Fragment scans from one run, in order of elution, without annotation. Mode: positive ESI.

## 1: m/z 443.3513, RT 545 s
118.094,0.194
159.080,0.168
262.865,0.217
283.190,0.149
330.871,0.247
360.853,0.143
364.055,0.037
372.969,0.133
374.996,0.176
378.046,0.068
385.232,0.039
389.176,0.211
441.227,0.110
441.348,0.231
443.351,1.000

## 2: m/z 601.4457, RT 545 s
193.118,0.126
226.102,0.084
233.000,0.115
243.131,0.077
302.855,0.042
315.156,0.059
317.172,0.561
317.943,0.042
318.169,0.236
319.190,0.032
333.276,0.067
334.161,0.052
345.204,0.040
395.363,0.040
396.367,0.046
408.801,0.059
411.368,0.081
412.371,0.037
423.794,0.050
449.348,0.034
485.728,0.054
515.396,0.051
518.813,0.055
534.423,0.078
534.793,0.037
540.408,0.052
555.706,0.059
558.719,0.072
582.684,0.103
598.440,0.042
599.426,0.266
601.446,1.000

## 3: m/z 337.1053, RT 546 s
190.900,0.145
335.235,0.058
335.293,0.116
337.103,1.000

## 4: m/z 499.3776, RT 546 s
99.083,0.062
121.101,0.066
215.104,0.092
217.108,0.064
226.952,0.072
284.862,0.065
294.931,0.036
302.269,0.076
322.865,0.101
324.855,0.081
332.964,0.063
363.182,0.100
387.788,0.043
390.813,0.035
391.845,0.011
420.895,0.079
437.861,0.056
438.829,0.105
453.233,0.054
462.870,0.014
481.778,0.059
499.373,1.000

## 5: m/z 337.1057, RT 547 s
132.992,0.149
167.174,0.148
188.243,0.032
268.995,0.076
278.903,0.112
303.123,0.163
337.102,1.000

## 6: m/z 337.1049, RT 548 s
196.976,0.162
296.192,0.105
335.219,0.071
337.102,1.000

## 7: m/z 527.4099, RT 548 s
184.889,0.067
191.898,0.022
226.934,0.036
243.017,0.042
243.140,0.253
244.140,0.049
261.162,0.089
300.896,0.021
321.858,0.021
363.761,0.051
419.822,0.066
457.964,0.042
462.749,0.039
480.751,0.029
520.170,0.030
525.385,0.074
525.452,0.027
525.814,0.031
527.408,1.000

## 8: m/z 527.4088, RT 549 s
80.947,0.037
149.058,0.035
208.908,0.051
226.944,0.040
226.978,0.035
242.110,0.045
243.137,0.211
320.858,0.028
326.881,0.030
362.828,0.037
385.302,0.029
432.855,0.048
443.253,0.053
459.370,0.010
462.771,0.029
479.750,0.041
509.008,0.041
524.477,0.023
525.283,0.046
527.404,1.000

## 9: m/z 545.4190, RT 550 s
158.964,0.077
212.131,0.049
226.948,0.072
231.105,0.090
233.120,0.283
251.127,0.059
261.145,0.134
262.130,0.098
264.867,0.075
285.185,0.064
287.190,0.078
313.016,0.102
344.810,0.050
344.822,0.055
345.830,0.063
347.021,0.077
362.834,0.075
377.020,0.060
384.806,0.077
386.806,0.097
397.296,0.062
402.821,0.087
410.980,0.067
429.339,0.077
473.380,0.102
476.806,0.071
482.778,0.141
484.747,0.050
499.804,0.076
500.777,0.057
500.988,0.082
506.713,0.058
529.698,0.057
542.431,0.098
543.414,0.074
545.418,1.000

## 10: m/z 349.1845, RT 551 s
144.855,0.021
282.208,0.034
300.877,0.064
320.900,0.080
333.173,0.067
349.183,1.000

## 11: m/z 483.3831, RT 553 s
144.948,0.099
174.957,0.057
189.025,0.083
190.906,0.071
192.086,0.064
200.954,0.062
227.142,0.196
270.978,0.024
278.903,0.048
279.906,0.083
281.832,0.097
300.886,0.068
316.985,0.040
322.868,0.058
323.903,0.074
342.882,0.104
343.850,0.042
348.982,0.052
364.822,0.073
383.230,0.054
418.803,0.045
419.800,0.085
421.778,0.053
437.009,0.060
440.825,0.074
467.340,0.065
483.379,1.000

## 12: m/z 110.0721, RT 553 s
109.071,0.742
110.065,1.000

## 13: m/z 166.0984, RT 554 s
100.958,0.261
108.080,0.228
125.089,0.283
149.116,0.236
166.100,1.000

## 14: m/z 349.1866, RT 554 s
150.156,0.265
162.908,1.000
302.888,0.618
347.155,0.765

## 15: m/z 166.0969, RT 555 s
125.080,0.192
166.096,1.000

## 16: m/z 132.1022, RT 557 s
86.096,0.917
87.045,0.462
109.019,1.000
132.100,0.655

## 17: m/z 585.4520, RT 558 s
147.037,0.327
209.034,0.286
301.171,0.770
301.204,0.286
303.184,0.294
307.952,0.331
310.130,0.234
331.226,0.636
333.157,0.334
347.224,0.212
356.178,0.494
364.987,0.186
382.967,0.275
386.799,0.178
390.094,0.138
395.370,0.171
430.827,0.257
430.976,0.208
473.374,0.208
475.835,0.190
500.750,0.264
500.828,0.309
515.276,0.353
518.842,0.253
519.914,0.238
520.802,0.112
521.839,0.175
522.723,0.119
522.772,0.431
533.340,0.156
538.792,0.193
538.837,0.216
541.783,0.149
548.470,0.208
583.450,0.521
585.452,1.000

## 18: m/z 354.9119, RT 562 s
200.919,0.205
201.130,0.161
218.933,0.227
222.907,0.379
226.954,0.193
231.001,0.255
233.029,0.149
240.918,1.000
241.918,0.174
280.904,0.180
285.032,0.186
286.021,0.395
290.890,0.211
320.863,0.161
336.875,0.158
338.853,0.199

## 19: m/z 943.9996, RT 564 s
99.077,0.479
195.130,0.271
260.079,0.237
264.842,0.345
275.194,0.276
309.283,0.237
343.196,0.388
345.202,0.246
415.227,0.284
444.790,0.371
450.827,0.358
456.327,0.310
456.808,0.276
477.015,0.259
547.429,0.483
563.369,0.246
571.404,0.297
596.710,0.280
615.577,0.345
648.732,0.233
656.330,0.250
666.651,0.241
671.472,0.237
698.455,0.332
781.656,0.280
794.681,0.263
802.981,0.237
803.654,0.297
833.697,0.280
862.538,0.224
870.586,0.310
877.640,0.280
926.963,0.228
940.396,0.319
941.633,0.259
944.007,1.000

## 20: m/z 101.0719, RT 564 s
100.943,0.108
101.071,1.000
101.201,0.031

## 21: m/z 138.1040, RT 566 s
83.059,0.051
97.090,0.254
138.105,1.000

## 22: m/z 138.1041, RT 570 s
135.968,0.078
138.102,1.000

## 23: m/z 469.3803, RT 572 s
240.918,0.108
244.894,0.094
266.985,0.117
287.145,0.125
287.178,0.134
298.352,0.133
334.970,0.083
407.950,0.091
420.792,0.099
422.805,0.058
423.364,0.071
424.776,0.104
424.817,0.087
433.406,0.118
469.377,1.000

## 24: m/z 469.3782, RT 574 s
106.947,0.183
287.165,0.099
288.171,0.075
301.137,0.077
333.941,0.099
338.851,0.130
341.835,0.087
399.931,0.141
469.378,1.000

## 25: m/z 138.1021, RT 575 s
137.108,1.000
138.102,0.361

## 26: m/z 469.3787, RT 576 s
135.893,0.043
250.939,0.295
262.858,0.175
286.863,0.123
287.173,0.233
302.846,0.172
315.705,0.039
330.985,0.213
344.968,0.198
386.984,0.166
411.373,0.205
422.786,0.106
424.784,0.168
469.377,1.000

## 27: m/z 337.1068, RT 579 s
197.108,0.103
266.968,0.086
335.123,0.032
337.103,1.000

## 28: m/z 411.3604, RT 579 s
107.967,0.273
213.168,0.062
222.905,0.126
273.144,0.223
298.876,0.142
362.881,0.193
411.363,1.000

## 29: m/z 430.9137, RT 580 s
90.976,0.139
151.113,0.143
158.965,0.258
191.067,0.152
226.949,1.000
264.076,0.114
295.015,0.108
300.789,0.125
300.887,0.206
317.184,0.154
327.084,0.139
346.186,0.168
362.922,0.191
364.041,0.137
386.877,0.148
422.737,0.100
429.235,0.116

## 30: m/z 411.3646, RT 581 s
135.007,0.149
140.073,0.127
176.116,0.147
195.009,0.192
222.911,0.213
276.943,0.140
298.883,0.142
345.192,0.157
346.806,0.088
366.852,0.097
366.972,0.144
409.248,0.194
411.362,1.000

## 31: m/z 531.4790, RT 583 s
80.949,0.191
91.980,0.109
226.955,0.312
262.902,0.157
298.971,0.131
308.242,0.040
326.932,0.068
330.848,0.101
340.031,0.068
340.833,0.137
341.064,0.137
384.829,0.076
393.300,0.169
397.123,0.091
473.240,0.060
484.746,0.191
486.674,0.036
488.765,0.133
529.416,0.046
531.486,1.000

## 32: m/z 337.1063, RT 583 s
133.004,0.132
135.002,0.067
158.963,0.120
210.782,0.021
263.157,0.068
299.196,0.027
300.736,0.021
335.238,0.099
337.109,1.000

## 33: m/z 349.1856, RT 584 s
225.077,0.093
236.059,0.137
247.127,0.083
279.050,0.027
313.231,0.017
336.755,0.164
347.177,0.021
349.184,1.000

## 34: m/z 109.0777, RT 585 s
109.055,0.141
109.076,1.000

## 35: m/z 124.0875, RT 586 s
123.092,0.117
123.961,0.017
124.087,1.000

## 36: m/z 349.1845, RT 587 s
81.032,0.191
280.023,0.105
280.903,0.102
347.288,0.120
349.180,1.000

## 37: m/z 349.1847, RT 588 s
176.061,0.113
281.168,0.100
300.883,0.068
334.727,0.025
349.184,1.000

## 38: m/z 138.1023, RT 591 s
137.067,0.157
137.110,0.092
138.104,1.000

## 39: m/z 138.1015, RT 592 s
96.079,1.000
97.075,0.989
121.073,0.161

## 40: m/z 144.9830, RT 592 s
99.063,0.089
103.960,0.135
121.966,1.000
122.963,0.080
131.958,0.062
144.980,0.965

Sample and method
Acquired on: maXis
Study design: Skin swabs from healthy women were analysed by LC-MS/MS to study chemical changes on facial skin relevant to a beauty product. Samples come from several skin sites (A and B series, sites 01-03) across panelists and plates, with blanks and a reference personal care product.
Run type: blank
Method: C18 reverse phase, ESI positive, maXis
Dataset: Shiseido skin samples
Keywords: skin, beauty products
